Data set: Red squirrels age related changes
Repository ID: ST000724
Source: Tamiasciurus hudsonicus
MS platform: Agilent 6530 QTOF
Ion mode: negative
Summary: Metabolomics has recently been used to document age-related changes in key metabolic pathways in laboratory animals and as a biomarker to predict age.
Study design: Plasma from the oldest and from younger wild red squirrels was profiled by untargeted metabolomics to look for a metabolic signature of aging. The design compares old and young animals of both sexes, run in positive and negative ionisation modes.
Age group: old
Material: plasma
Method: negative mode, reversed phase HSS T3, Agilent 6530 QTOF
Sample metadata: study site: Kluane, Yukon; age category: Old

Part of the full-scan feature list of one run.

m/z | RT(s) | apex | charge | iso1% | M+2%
187.007 | 334 | 2.5e3 | - | - | -
431.156 | 339 | 3.5e3 | 1 | 21 | -
199.058 | 339 | 3.1e3 | - | - | -
59.015 | 339 | 1.6e3 | - | - | -
477.161 | 339 | 1.6e3 | - | - | -
467.133 | 340 | 3.9e3 | 1 | 23 | 42
189.029 | 340 | 1.7e3 | - | - | -
165.020 | 343 | 3.8e3 | - | - | -
193.068 | 345 | 1.5e3 | - | - | -
260.054 | 346 | 1.6e3 | - | - | -
151.040 | 348 | 2.2e3 | - | - | -
250.072 | 349 | 6.9e3 | 1 | 17 | -
159.066 | 352 | 8.7e3 | - | - | -
165.019 | 354 | 6.7e3 | - | - | -
172.040 | 354 | 1.5e3 | - | - | -
188.092 | 357 | 2.5e3 | - | - | -
242.944 | 358 | 1.4e3 | - | - | -
189.112 | 359 | 1.5e3 | - | - | -
417.204 | 362 | 2.6e3 | 1 | 20 | 37
164.928 | 363 | 2.0e3 | - | - | -
197.040 | 366 | 2.4e3 | - | - | -
457.154 | 371 | 3.2e3 | 1 | 32 | 11
207.050 | 372 | 2.1e3 | - | - | -
199.055 | 379 | 1.6e3 | - | - | -
417.205 | 380 | 1.5e3 | 1 | 36 | 32
299.076 | 384 | 1.5e3 | - | - | -
145.086 | 384 | 1.5e3 | - | - | -
135.045 | 386 | 5.1e3 | - | - | -
231.077 | 387 | 4.5e3 | 1 | 20 | -
397.106 | 390 | 3.4e3 | 1 | 24 | 38
429.117 | 390 | 2.5e3 | 1 | 27 | -
158.117 | 390 | 1.4e3 | - | - | -
203.092 | 392 | 1.7e3 | - | - | -
199.058 | 393 | 2.4e3 | - | - | -
189.030 | 393 | 1.4e3 | - | - | -
185.081 | 394 | 1.5e3 | - | - | -
773.416 | 395 | 2.3e3 | 1 | 45 | -
132.075 | 395 | 1.7e3 | - | - | -
249.088 | 396 | 5.4e3 | - | - | -
247.064 | 399 | 1.8e3 | - | - | -
223.014 | 399 | 1.9e3 | - | - | -
233.043 | 400 | 3.0e3 | - | - | -
283.134 | 404 | 6.2e3 | 1 | 22 | -
413.122 | 404 | 4.5e3 | 1 | 23 | -
239.143 | 404 | 2.0e3 | - | - | -
381.111 | 405 | 5.7e3 | 1 | 21 | 34
403.093 | 405 | 2.3e3 | 1 | 28 | 37
241.119 | 410 | 9.4e3 | - | - | -
283.083 | 410 | 3.6e3 | 1 | 18 | -
131.070 | 413 | 1.9e3 | - | - | -
172.098 | 419 | 2.7e3 | - | - | -
903.468 | 419 | 2.2e3 | 1 | 57 | 20
163.040 | 423 | 7.9e3 | 1 | 13 | 6
207.012 | 423 | 3.3e3 | - | - | -
207.010 | 424 | 4.1e3 | - | - | -
255.822 | 426 | 2.2e3 | - | - | -
207.049 | 427 | 1.9e3 | - | - | -
242.943 | 428 | 1.6e3 | - | - | -
167.035 | 429 | 1.6e3 | - | - | -
423.200 | 430 | 1.6e3 | 1 | 36 | -
413.174 | 431 | 2.8e3 | 1 | 22 | 32
423.204 | 431 | 1.7e3 | 1 | 34 | -
102.957 | 431 | 1.7e3 | - | - | -
143.070 | 432 | 1.5e3 | - | - | -
233.042 | 433 | 1.4e3 | - | - | -
179.051 | 438 | 1.6e3 | - | - | -
140.986 | 439 | 3.5e3 | - | - | -
163.040 | 440 | 2.3e3 | - | - | -
172.098 | 440 | 9.8e3 | 1 | 13 | -
203.092 | 447 | 1.8e3 | 1 | 24 | -
363.129 | 450 | 3.5e3 | 1 | 20 | -
179.049 | 452 | 1.4e3 | - | - | -
413.122 | 453 | 6.3e3 | 1 | 23 | -
403.094 | 453 | 2.9e3 | 1 | 34 | 35
204.066 | 454 | 7.6e3 | 1 | 22 | -
208.061 | 457 | 6.6e3 | 1 | 13 | -
165.032 | 460 | 1.0e4 | 1 | 11 | 3
245.094 | 460 | 2.1e3 | 1 | 28 | -
217.107 | 460 | 1.6e3 | - | - | -
275.104 | 461 | 1.6e3 | - | - | -
242.943 | 463 | 1.4e3 | - | - | -
421.137 | 464 | 3.2e3 | 1 | 25 | -
375.133 | 465 | 2.2e3 | 1 | 25 | 31
411.108 | 465 | 1.5e3 | - | - | -
174.956 | 466 | 6.1e3 | - | - | -
178.977 | 466 | 2.5e3 | - | - | -
144.045 | 468 | 2.4e3 | - | - | -
145.043 | 469 | 6.2e3 | - | - | -
186.113 | 473 | 3.3e3 | - | - | -
274.071 | 473 | 1.5e3 | - | - | -
172.098 | 474 | 2.2e3 | - | - | -
224.056 | 475 | 3.6e3 | 1 | 26 | -
255.822 | 476 | 2.6e3 | - | - | -
336.109 | 476 | 1.9e3 | - | - | -
207.051 | 480 | 1.5e3 | - | - | -
295.082 | 480 | 1.0e4 | 1 | 16 | -
257.819 | 481 | 2.8e3 | - | - | -
295.084 | 481 | 8.7e3 | - | - | -
533.741 | 482 | 2.9e3 | 2 | 67 | -
526.743 | 483 | 2.7e3 | 2 | 64 | -
